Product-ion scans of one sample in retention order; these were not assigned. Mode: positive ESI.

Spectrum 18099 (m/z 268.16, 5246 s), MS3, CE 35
#ProductMz | I(rel)
212.030 | 1.00
252.044 | 0.09

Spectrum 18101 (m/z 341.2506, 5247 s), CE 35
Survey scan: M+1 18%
#ProductMz | I(rel)
135.046 | 0.05
247.127 | 0.08
323.298 | 1.00

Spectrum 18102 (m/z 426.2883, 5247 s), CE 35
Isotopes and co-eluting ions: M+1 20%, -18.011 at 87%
#ProductMz | I(rel)
147.011 | 0.09
233.803 | 0.13
281.050 | 0.36
286.960 | 0.17
339.354 | 0.10
379.907 | 0.25
383.741 | 0.14
391.122 | 0.15
408.167 | 1.00
409.178 | 0.48

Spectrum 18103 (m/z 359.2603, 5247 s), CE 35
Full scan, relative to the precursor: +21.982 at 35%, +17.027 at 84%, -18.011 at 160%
#ProductMz | I(rel)
247.260 | 0.05
251.189 | 0.21
265.236 | 0.04
341.322 | 1.00

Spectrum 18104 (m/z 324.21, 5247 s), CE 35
#ProductMz | I(rel)
212.100 | 0.06
268.144 | 1.00

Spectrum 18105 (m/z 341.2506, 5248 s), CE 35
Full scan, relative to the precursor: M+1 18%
#ProductMz | I(rel)
307.151 | 0.04
325.194 | 1.00

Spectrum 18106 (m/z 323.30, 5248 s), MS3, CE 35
#ProductMz | I(rel)
101.061 | 0.05
133.274 | 0.06
135.083 | 0.06
147.140 | 0.05
169.117 | 0.20
175.202 | 0.12
183.134 | 0.47
188.738 | 0.07
195.117 | 0.07
197.090 | 0.25
205.077 | 0.08
215.216 | 0.13
219.273 | 0.08
243.058 | 0.04
245.328 | 0.18
247.288 | 0.14
267.309 | 0.06
281.328 | 0.09
283.310 | 0.05
291.157 | 0.08
295.373 | 0.20
305.336 | 1.00

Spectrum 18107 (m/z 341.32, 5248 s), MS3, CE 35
#ProductMz | I(rel)
107.020 | 0.26
121.005 | 0.25
135.076 | 0.34
145.055 | 0.28
149.264 | 0.29
167.151 | 0.49
187.051 | 0.45
191.145 | 0.09
201.068 | 0.53
209.322 | 0.40
227.384 | 0.22
233.276 | 0.90
247.307 | 0.26
248.435 | 0.24
250.878 | 0.11
313.313 | 0.18
323.248 | 1.00

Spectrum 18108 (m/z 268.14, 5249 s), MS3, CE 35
#ProductMz | I(rel)
212.166 | 1.00
252.202 | 0.07

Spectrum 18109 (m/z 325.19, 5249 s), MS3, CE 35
#ProductMz | I(rel)
130.568 | 0.23
135.191 | 0.31
199.188 | 0.13
204.895 | 0.54
219.058 | 0.36
247.225 | 0.90
249.311 | 0.31
253.286 | 0.42
307.289 | 1.00

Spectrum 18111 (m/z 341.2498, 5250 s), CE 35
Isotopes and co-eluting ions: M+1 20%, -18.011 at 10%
#ProductMz | I(rel)
135.083 | 0.06
247.236 | 0.09
299.205 | 0.07
305.293 | 0.06
323.324 | 1.00

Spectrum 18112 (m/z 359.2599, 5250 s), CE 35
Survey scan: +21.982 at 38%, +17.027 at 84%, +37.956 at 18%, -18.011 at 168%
#ProductMz | I(rel)
247.294 | 0.07
265.258 | 0.11
341.331 | 1.00

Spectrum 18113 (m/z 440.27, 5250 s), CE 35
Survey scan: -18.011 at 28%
#ProductMz | I(rel)
184.182 | 0.24
186.204 | 1.00
209.151 | 0.06
277.167 | 0.07
280.218 | 0.14
285.220 | 0.62
356.309 | 0.10
422.288 | 0.67
423.198 | 0.10

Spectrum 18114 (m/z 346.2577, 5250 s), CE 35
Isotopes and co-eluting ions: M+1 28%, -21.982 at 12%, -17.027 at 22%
#ProductMz | I(rel)
149.078 | 0.26
155.115 | 0.06
165.174 | 0.06
179.034 | 0.19
186.965 | 0.24
193.150 | 0.07
199.080 | 0.15
227.174 | 0.46
228.287 | 0.09
233.150 | 0.23
237.906 | 0.18
251.211 | 0.20
261.790 | 0.07
293.217 | 0.22
297.258 | 0.14
298.293 | 0.06
304.732 | 0.09
310.730 | 0.16
315.005 | 0.16
327.869 | 0.54
328.727 | 1.00

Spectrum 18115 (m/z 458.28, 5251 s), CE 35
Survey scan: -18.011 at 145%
#ProductMz | I(rel)
161.112 | 0.81
203.143 | 0.20
227.206 | 0.58
259.291 | 0.51
307.922 | 0.70
387.375 | 0.30
399.243 | 0.57
404.341 | 0.76
405.445 | 0.87
412.019 | 0.45
423.349 | 0.26
427.021 | 0.58
430.218 | 0.24
431.832 | 0.76
440.160 | 1.00
441.265 | 0.72

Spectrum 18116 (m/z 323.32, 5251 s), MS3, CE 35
#ProductMz | I(rel)
100.925 | 0.07
116.969 | 0.07
134.970 | 0.10
155.225 | 0.07
168.938 | 0.36
177.009 | 0.08
179.012 | 0.08
183.066 | 0.66
185.007 | 0.09
197.081 | 0.28
205.297 | 0.12
209.489 | 0.07
211.151 | 0.11
214.897 | 0.06
245.201 | 0.11
247.514 | 0.17
255.272 | 0.07
257.362 | 0.14
287.312 | 0.18
293.144 | 0.05
295.296 | 0.20
305.264 | 1.00

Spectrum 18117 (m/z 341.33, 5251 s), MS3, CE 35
#ProductMz | I(rel)
106.963 | 0.11
121.149 | 0.22
123.073 | 0.16
144.947 | 0.07
149.054 | 0.30
159.095 | 0.30
172.907 | 0.09
177.251 | 0.05
182.941 | 0.08
201.357 | 0.07
215.084 | 0.06
233.227 | 0.58
245.450 | 0.24
247.322 | 0.45
251.094 | 0.49
268.208 | 0.05
323.293 | 1.00

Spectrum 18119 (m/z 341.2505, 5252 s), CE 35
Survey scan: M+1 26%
#ProductMz | I(rel)
247.209 | 0.09
299.266 | 0.06
323.273 | 1.00

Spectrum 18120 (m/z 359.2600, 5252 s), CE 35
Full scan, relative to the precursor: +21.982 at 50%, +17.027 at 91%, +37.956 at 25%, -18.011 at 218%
#ProductMz | I(rel)
251.161 | 0.23
341.395 | 1.00

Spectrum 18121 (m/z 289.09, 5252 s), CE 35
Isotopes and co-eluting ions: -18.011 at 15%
#ProductMz | I(rel)
127.005 | 0.63
137.160 | 0.07
145.059 | 0.20
162.896 | 0.04
170.973 | 0.09
188.843 | 0.07
193.011 | 0.17
200.832 | 0.16
207.180 | 0.06
211.049 | 0.07
213.092 | 0.06
217.070 | 0.10
231.077 | 0.06
234.946 | 0.09
241.184 | 0.06
243.008 | 0.06
244.011 | 0.08
247.207 | 0.06
253.227 | 0.34
261.257 | 0.11
271.142 | 1.00
280.011 | 0.33

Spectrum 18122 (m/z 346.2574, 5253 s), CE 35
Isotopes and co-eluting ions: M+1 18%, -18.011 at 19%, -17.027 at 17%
#ProductMz | I(rel)
127.156 | 0.10
147.017 | 0.15
151.003 | 0.08
168.957 | 0.16
183.201 | 0.13
195.180 | 0.10
219.216 | 0.14
221.087 | 0.12
235.128 | 0.11
241.277 | 0.11
251.202 | 0.15
261.206 | 0.23
268.803 | 0.13
275.250 | 0.15
279.161 | 0.72
297.158 | 0.15
310.387 | 0.16
311.036 | 0.19
315.182 | 0.20
318.105 | 0.08
328.309 | 1.00
329.249 | 0.46

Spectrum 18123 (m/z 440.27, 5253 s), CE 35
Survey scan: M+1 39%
#ProductMz | I(rel)
186.149 | 1.00
280.222 | 0.17
298.257 | 0.31
349.763 | 0.07
353.438 | 0.09
377.289 | 0.07
387.064 | 0.05
422.157 | 0.43
422.917 | 0.07

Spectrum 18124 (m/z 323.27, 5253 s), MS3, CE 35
#ProductMz | I(rel)
132.800 | 0.06
143.055 | 0.34
151.013 | 0.07
152.974 | 0.10
154.982 | 0.05
156.982 | 0.11
159.007 | 0.12
164.936 | 0.08
167.260 | 0.06
169.037 | 0.50
183.156 | 0.59
191.391 | 0.06
193.285 | 0.08
197.126 | 0.64
204.723 | 0.23
211.082 | 0.07
245.093 | 0.52
265.321 | 0.11
267.417 | 0.07
279.399 | 0.06
295.323 | 0.19
305.253 | 1.00

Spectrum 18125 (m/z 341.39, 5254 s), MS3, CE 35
#ProductMz | I(rel)
107.134 | 0.05
109.020 | 0.07
120.936 | 0.16
123.109 | 0.05
135.130 | 0.20
145.003 | 0.09
147.206 | 0.04
149.087 | 0.17
159.206 | 0.15
162.825 | 0.12
173.223 | 0.12
187.085 | 0.18
197.130 | 0.04
229.068 | 0.09
233.301 | 0.26
251.261 | 0.32
273.214 | 0.07
285.009 | 0.07
299.253 | 0.08
313.130 | 0.08
323.227 | 1.00

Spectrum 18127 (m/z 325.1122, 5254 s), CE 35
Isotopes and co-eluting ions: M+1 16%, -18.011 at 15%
#ProductMz | I(rel)
163.006 | 0.14
229.104 | 0.05
241.017 | 0.06
243.073 | 0.05
246.942 | 0.12
259.031 | 0.05
268.170 | 0.93
269.200 | 0.80
271.067 | 0.24
272.190 | 0.06
289.049 | 1.00
290.130 | 0.05
307.175 | 0.38

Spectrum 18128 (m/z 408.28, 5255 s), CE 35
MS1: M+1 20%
#ProductMz | I(rel)
122.961 | 0.04
135.008 | 0.08
153.148 | 0.06
175.079 | 0.20
183.030 | 0.08
225.185 | 0.04
259.261 | 0.06
265.156 | 0.19
267.288 | 0.06
272.872 | 0.11
279.081 | 0.04
281.114 | 0.05
316.103 | 0.16
341.237 | 0.14
343.288 | 0.04
348.847 | 0.05
358.846 | 0.17
364.390 | 0.10
372.921 | 0.09
386.668 | 0.10
390.258 | 1.00
391.094 | 0.23

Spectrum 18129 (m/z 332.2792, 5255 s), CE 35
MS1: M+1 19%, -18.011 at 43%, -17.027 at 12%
#ProductMz | I(rel)
127.084 | 0.09
157.002 | 0.11
158.966 | 0.46
170.138 | 0.15
197.211 | 0.20
206.239 | 0.12
211.215 | 0.10
224.889 | 0.11
243.195 | 0.16
249.843 | 0.21
254.869 | 0.07
256.292 | 0.12
266.135 | 0.06
279.196 | 0.56
282.847 | 0.14
288.121 | 0.13
290.756 | 0.18
300.230 | 0.10
301.004 | 0.26
314.173 | 1.00
315.049 | 0.16

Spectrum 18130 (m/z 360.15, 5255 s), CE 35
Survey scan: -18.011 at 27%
#ProductMz | I(rel)
173.190 | 0.05
235.260 | 0.06
251.108 | 0.12
252.246 | 0.11
258.930 | 0.05
265.310 | 0.15
288.921 | 0.23
306.789 | 0.05
315.066 | 0.07
325.100 | 1.00
341.235 | 0.34
342.308 | 0.62
343.176 | 0.06

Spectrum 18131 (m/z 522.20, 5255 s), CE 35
#ProductMz | I(rel)
335.292 | 0.21
336.381 | 0.18
358.012 | 0.12
379.301 | 0.27
453.405 | 0.07
460.170 | 0.15
461.035 | 0.16
486.914 | 0.22
493.568 | 0.25
504.201 | 1.00
505.180 | 0.04
516.894 | 0.04

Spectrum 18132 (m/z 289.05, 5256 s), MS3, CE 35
#ProductMz | I(rel)
123.166 | 1.00
127.061 | 0.56
222.826 | 0.40
253.226 | 0.98
270.963 | 0.23

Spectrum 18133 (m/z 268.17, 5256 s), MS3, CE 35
#ProductMz | I(rel)
212.153 | 1.00
213.175 | 0.08
252.118 | 0.08

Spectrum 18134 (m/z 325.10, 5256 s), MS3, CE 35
#ProductMz | I(rel)
144.847 | 0.76
253.282 | 0.38
258.978 | 0.41
270.900 | 1.00
285.928 | 0.43
288.986 | 0.60

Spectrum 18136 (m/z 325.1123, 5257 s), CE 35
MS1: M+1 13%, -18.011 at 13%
#ProductMz | I(rel)
162.857 | 0.17
247.152 | 0.11
253.027 | 0.10
258.994 | 0.14
268.155 | 1.00
269.138 | 0.60
271.060 | 0.13
288.743 | 0.91
307.155 | 0.23

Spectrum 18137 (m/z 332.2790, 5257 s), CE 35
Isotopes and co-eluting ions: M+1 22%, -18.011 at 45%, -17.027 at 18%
#ProductMz | I(rel)
121.049 | 0.12
125.925 | 0.15
138.877 | 0.13
147.156 | 0.24
169.167 | 0.25
177.083 | 0.22
186.895 | 0.19
204.197 | 0.25
218.029 | 0.15
222.915 | 0.20
233.772 | 0.22
237.133 | 0.26
261.234 | 0.23
265.077 | 0.14
279.300 | 0.41
282.945 | 0.35
304.320 | 0.17
310.784 | 0.27
314.113 | 1.00
315.175 | 0.52
317.262 | 0.23
322.884 | 0.17

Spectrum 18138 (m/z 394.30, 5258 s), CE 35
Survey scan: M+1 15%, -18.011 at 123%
#ProductMz | I(rel)
203.070 | 0.18
248.059 | 0.09
260.090 | 0.22
266.820 | 0.19
274.021 | 0.11
293.235 | 0.20
300.077 | 0.27
305.132 | 0.14
316.072 | 0.09
317.913 | 0.08
319.266 | 0.12
320.070 | 0.28
330.258 | 0.17
331.984 | 0.12
334.359 | 0.11
341.305 | 0.28
350.382 | 0.25
358.674 | 0.37
359.358 | 0.09
363.077 | 0.16
376.364 | 1.00
377.308 | 0.96

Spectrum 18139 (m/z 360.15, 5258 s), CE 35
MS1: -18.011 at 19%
#ProductMz | I(rel)
143.081 | 0.04
151.973 | 0.05
179.857 | 0.05
187.139 | 0.07
207.135 | 0.08
252.056 | 0.07
269.911 | 0.04
310.995 | 0.04
323.382 | 0.06
324.834 | 1.00
332.195 | 0.06
341.320 | 0.35
342.193 | 0.57

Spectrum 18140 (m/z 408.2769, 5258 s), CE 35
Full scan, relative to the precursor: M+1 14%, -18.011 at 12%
#ProductMz | I(rel)
124.955 | 0.06
139.055 | 0.08
216.747 | 0.13
227.075 | 0.07
245.182 | 0.10
245.992 | 0.07
273.189 | 0.10
277.242 | 0.09
294.360 | 0.07
318.987 | 0.11
341.300 | 0.08
343.774 | 0.09
359.085 | 0.35
362.220 | 0.12
371.780 | 0.07
372.724 | 0.07
374.894 | 0.07
377.307 | 0.11
380.400 | 0.07
390.206 | 1.00
391.312 | 0.20
399.166 | 0.08

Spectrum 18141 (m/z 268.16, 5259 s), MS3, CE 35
#ProductMz | I(rel)
212.084 | 1.00
252.129 | 0.09

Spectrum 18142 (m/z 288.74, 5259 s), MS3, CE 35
#ProductMz | I(rel)
98.737 | 0.67
183.095 | 0.83
223.096 | 0.36
252.935 | 1.00

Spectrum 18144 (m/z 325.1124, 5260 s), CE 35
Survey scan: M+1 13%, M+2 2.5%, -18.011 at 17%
#ProductMz | I(rel)
213.073 | 0.04
246.895 | 0.06
258.774 | 0.13
268.126 | 1.00
269.275 | 0.62
270.868 | 0.18
288.828 | 0.73
307.103 | 0.24

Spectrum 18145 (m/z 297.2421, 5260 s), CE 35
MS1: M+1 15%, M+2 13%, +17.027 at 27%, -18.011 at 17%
#ProductMz | I(rel)
196.895 | 0.06
237.205 | 0.06
239.187 | 0.10
279.271 | 1.00

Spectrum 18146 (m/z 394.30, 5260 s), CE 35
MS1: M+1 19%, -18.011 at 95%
#ProductMz | I(rel)
160.014 | 0.27
186.960 | 0.38
196.140 | 0.22
199.025 | 0.34
242.977 | 0.32
247.188 | 0.15
249.166 | 0.32
250.144 | 0.16
252.713 | 0.13
259.202 | 0.14
328.999 | 0.15
336.135 | 0.19
337.417 | 0.15
341.255 | 0.41
348.330 | 0.76
350.192 | 0.31
353.310 | 0.16
359.187 | 0.99
365.004 | 0.22
376.287 | 1.00
377.092 | 0.62

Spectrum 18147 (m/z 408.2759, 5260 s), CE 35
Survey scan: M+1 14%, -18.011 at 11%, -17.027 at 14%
#ProductMz | I(rel)
147.062 | 0.12
185.135 | 0.13
198.914 | 0.14
202.108 | 0.34
208.963 | 0.13
243.109 | 0.16
255.323 | 0.14
264.755 | 0.78
277.283 | 0.32
278.240 | 0.31
287.020 | 0.12
306.289 | 0.14
317.939 | 0.28
318.858 | 0.36
323.221 | 0.22
325.111 | 0.34
341.371 | 0.35
372.820 | 0.34
384.808 | 0.34
390.215 | 0.84
391.118 | 1.00
398.835 | 0.32

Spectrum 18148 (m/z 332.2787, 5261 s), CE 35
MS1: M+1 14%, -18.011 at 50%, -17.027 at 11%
#ProductMz | I(rel)
126.893 | 0.10
134.983 | 0.09
150.911 | 0.08
167.214 | 0.19
181.003 | 0.10
193.097 | 0.14
195.191 | 0.14
198.953 | 0.20
209.177 | 0.34
215.916 | 0.08
237.206 | 0.14
242.192 | 0.19
253.115 | 0.13
263.208 | 0.09
279.251 | 0.89
283.023 | 0.19
290.868 | 0.23
296.279 | 0.17
301.090 | 0.31
301.795 | 0.22
314.198 | 1.00
315.092 | 0.55

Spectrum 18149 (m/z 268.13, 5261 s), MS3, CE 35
#ProductMz | I(rel)
120.092 | 0.05
211.997 | 1.00

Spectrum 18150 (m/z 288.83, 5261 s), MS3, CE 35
#ProductMz | I(rel)
126.895 | 0.32
213.434 | 0.21
235.054 | 0.35
261.323 | 0.52
271.133 | 1.00

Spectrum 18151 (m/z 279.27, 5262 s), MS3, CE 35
#ProductMz | I(rel)
93.082 | 0.31
109.166 | 0.18
120.814 | 0.15
133.167 | 0.51
139.187 | 0.14
155.077 | 0.26
159.182 | 0.12
163.201 | 0.16
165.065 | 0.14
175.163 | 0.20
187.019 | 0.18
191.269 | 0.14
197.132 | 0.14
203.163 | 0.24
219.083 | 0.19
221.166 | 0.54
223.340 | 0.10
236.614 | 0.16
237.268 | 0.19
243.173 | 0.52
251.255 | 0.43
261.284 | 1.00

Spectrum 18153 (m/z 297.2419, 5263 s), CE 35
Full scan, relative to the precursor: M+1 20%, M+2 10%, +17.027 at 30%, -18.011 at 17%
#ProductMz | I(rel)
196.952 | 0.04
211.148 | 0.04
239.077 | 0.12
261.186 | 0.05
279.206 | 1.00

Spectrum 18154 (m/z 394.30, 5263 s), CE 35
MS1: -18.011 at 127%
#ProductMz | I(rel)
145.976 | 0.05
175.187 | 0.07
178.940 | 0.21
186.009 | 0.09
198.786 | 0.05
202.885 | 0.06
228.975 | 0.26
269.121 | 0.08
291.185 | 0.08
299.292 | 0.14
310.975 | 0.08
315.218 | 0.07
317.328 | 0.22
341.302 | 1.00
348.235 | 0.16
350.025 | 0.19
353.038 | 0.05
359.384 | 0.05
363.353 | 0.27
366.200 | 0.11
376.214 | 0.91
377.418 | 0.11

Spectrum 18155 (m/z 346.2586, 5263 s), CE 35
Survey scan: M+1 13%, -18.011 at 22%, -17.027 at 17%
#ProductMz | I(rel)
106.886 | 0.15
129.122 | 0.04
135.906 | 0.08
149.154 | 0.11
167.120 | 0.09
168.805 | 0.18
177.120 | 0.34
180.907 | 0.12
183.163 | 0.12
185.041 | 0.26
196.884 | 0.10
202.009 | 0.05
255.258 | 0.15
258.085 | 0.08
279.078 | 1.00
285.845 | 0.05
304.228 | 0.05
310.358 | 0.36
322.089 | 0.26
328.229 | 0.42
329.356 | 0.30
332.258 | 0.11

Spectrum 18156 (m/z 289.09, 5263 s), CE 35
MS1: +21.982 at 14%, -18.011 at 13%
#ProductMz | I(rel)
126.995 | 0.56
145.027 | 0.08
151.075 | 0.05
189.068 | 0.06
206.984 | 0.05
209.133 | 0.07
222.980 | 0.05
229.095 | 0.04
231.029 | 0.07
235.122 | 0.30
236.974 | 0.07
243.132 | 0.11
253.081 | 0.27
259.040 | 0.08
268.967 | 0.07
271.038 | 1.00
280.114 | 0.20

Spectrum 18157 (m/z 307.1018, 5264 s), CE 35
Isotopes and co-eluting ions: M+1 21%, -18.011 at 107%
#ProductMz | I(rel)
127.003 | 0.10
144.928 | 0.42
200.867 | 0.07
204.849 | 0.04
218.883 | 0.05
223.048 | 0.06
229.137 | 0.06
236.829 | 0.04
241.156 | 0.05
253.119 | 0.10
261.199 | 0.32
270.954 | 0.18
289.135 | 1.00

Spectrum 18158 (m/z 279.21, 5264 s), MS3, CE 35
#ProductMz | I(rel)
96.670 | 0.11
106.850 | 0.08
109.059 | 0.10
121.091 | 0.19
122.863 | 0.16
133.055 | 0.20
135.047 | 0.14
145.088 | 0.12
149.121 | 0.10
151.060 | 0.12
159.032 | 0.20
163.089 | 0.27
169.013 | 0.13
201.250 | 0.11
203.233 | 0.20
211.191 | 0.12
219.302 | 0.35
221.174 | 0.73
235.178 | 0.20
237.130 | 0.42
243.229 | 0.50
261.272 | 1.00

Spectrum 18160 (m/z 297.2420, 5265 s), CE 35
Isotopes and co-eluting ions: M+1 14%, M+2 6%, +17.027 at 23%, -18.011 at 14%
#ProductMz | I(rel)
221.125 | 0.05
239.123 | 0.08
261.034 | 0.05
279.173 | 1.00

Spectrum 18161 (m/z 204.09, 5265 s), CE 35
#ProductMz | I(rel)
95.966 | 0.19
113.916 | 0.76
125.964 | 0.21
127.066 | 0.04
137.925 | 0.33
143.909 | 0.18
149.977 | 0.09
156.071 | 0.22
167.934 | 1.00
186.016 | 0.37

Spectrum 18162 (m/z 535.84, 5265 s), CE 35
#ProductMz | I(rel)
297.087 | 0.33
336.034 | 0.23
339.722 | 0.76
432.395 | 0.48
436.701 | 0.63
446.881 | 0.22
477.087 | 0.87
517.484 | 1.00
518.296 | 0.16

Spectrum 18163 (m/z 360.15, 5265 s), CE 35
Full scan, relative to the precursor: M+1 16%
#ProductMz | I(rel)
151.175 | 0.04
162.832 | 0.10
168.971 | 0.05
180.050 | 0.06
181.159 | 0.06
238.270 | 0.05
251.249 | 0.10
252.175 | 0.14
265.209 | 0.04
270.122 | 0.07
289.080 | 0.19
312.306 | 0.05
324.828 | 1.00
328.312 | 0.04
341.227 | 0.61
342.343 | 0.67
343.222 | 0.14

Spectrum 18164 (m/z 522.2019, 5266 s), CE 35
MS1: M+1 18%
#ProductMz | I(rel)
223.128 | 0.19
486.488 | 1.00
503.541 | 0.63
504.466 | 0.14

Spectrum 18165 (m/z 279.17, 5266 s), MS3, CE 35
#ProductMz | I(rel)
94.900 | 0.10
105.029 | 0.08
112.795 | 0.24
147.176 | 0.08
159.123 | 0.16
175.014 | 0.09
197.281 | 0.12
203.500 | 0.04
219.187 | 0.36
221.283 | 0.80
243.223 | 0.79
261.311 | 1.00

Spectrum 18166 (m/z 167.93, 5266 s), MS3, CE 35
#ProductMz | I(rel)
95.849 | 0.05
108.646 | 0.08
109.378 | 0.07
110.113 | 1.00
121.831 | 0.18
125.942 | 0.66
137.885 | 0.49
140.079 | 0.07
150.019 | 0.97

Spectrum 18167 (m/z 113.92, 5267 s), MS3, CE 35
#ProductMz | I(rel)
95.855 | 1.00

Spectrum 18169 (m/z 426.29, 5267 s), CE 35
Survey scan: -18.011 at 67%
#ProductMz | I(rel)
178.968 | 0.19
207.164 | 0.10
245.118 | 0.83
248.081 | 0.23
281.321 | 0.79
282.182 | 0.33
301.989 | 0.10
304.099 | 0.12
331.934 | 0.17
339.324 | 0.53
357.262 | 0.08
385.115 | 0.22
391.795 | 0.21
408.130 | 1.00
409.047 | 0.86

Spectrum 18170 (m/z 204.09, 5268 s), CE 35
#ProductMz | I(rel)
113.998 | 0.81
125.990 | 0.25
127.035 | 0.05
137.974 | 0.28
144.030 | 0.19
150.098 | 0.09
156.038 | 0.22
167.900 | 1.00
186.054 | 0.39

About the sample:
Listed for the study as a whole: food metagenome, blank sample
Mass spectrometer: LTQ-FT (Thermo Fisher Scientific)
Sample: organism: food metagenome; food: Honey
Data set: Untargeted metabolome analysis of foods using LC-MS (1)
